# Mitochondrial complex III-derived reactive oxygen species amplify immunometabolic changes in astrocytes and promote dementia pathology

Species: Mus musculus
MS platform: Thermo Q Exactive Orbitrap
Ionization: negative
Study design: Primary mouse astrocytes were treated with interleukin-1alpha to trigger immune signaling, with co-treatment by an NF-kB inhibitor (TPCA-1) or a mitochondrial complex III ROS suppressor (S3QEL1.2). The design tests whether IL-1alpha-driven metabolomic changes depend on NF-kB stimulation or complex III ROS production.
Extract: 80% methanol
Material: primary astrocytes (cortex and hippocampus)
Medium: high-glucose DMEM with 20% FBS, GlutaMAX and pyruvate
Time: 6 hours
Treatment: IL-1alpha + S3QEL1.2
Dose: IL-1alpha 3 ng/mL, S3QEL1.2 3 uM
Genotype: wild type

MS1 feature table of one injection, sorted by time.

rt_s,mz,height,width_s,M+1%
241,159.066,1.3e5,24,-
242,119.947,3.0e5,195,-
242,121.944,1.0e5,108,-
242,236.093,7.9e4,29,-
243,202.108,1.6e5,30,-
247,206.082,2.1e5,25,11
247,169.834,3.7e4,180,-
251,204.043,1.5e5,18,10
251,150.056,1.4e5,20,-
254,131.071,1.2e5,29,-
254,147.012,8.0e4,22,-
254,105.019,7.7e4,5,-
258,281.059,3.4e4,26,-
258,92.025,3.3e4,302,-
259,165.056,1.1e5,28,-
260,105.019,8.8e4,19,-
261,169.087,8.1e4,26,-
261,217.108,5.0e4,26,-
261,121.041,3.0e4,15,-
264,449.075,7.0e4,17,-
264,330.919,3.3e4,28,-
265,371.059,4.2e5,23,21
265,765.158,9.0e4,14,47
265,352.041,4.4e4,19,-
265,429.017,3.5e4,23,-
265,426.981,3.5e4,23,-
265,353.078,3.1e4,19,-
267,88.264,5.6e4,19,-
267,391.005,5.4e4,23,-
267,474.097,5.1e4,14,-
267,173.118,4.9e4,35,-
267,751.068,4.0e4,15,40
268,375.030,3.3e5,22,25
268,435.052,2.2e5,23,25
268,729.087,2.0e5,14,41
268,447.078,1.9e5,17,21
268,438.026,1.4e5,19,24
268,372.156,9.4e4,79,-
268,432.989,8.7e4,24,24
268,414.236,5.8e4,28,-
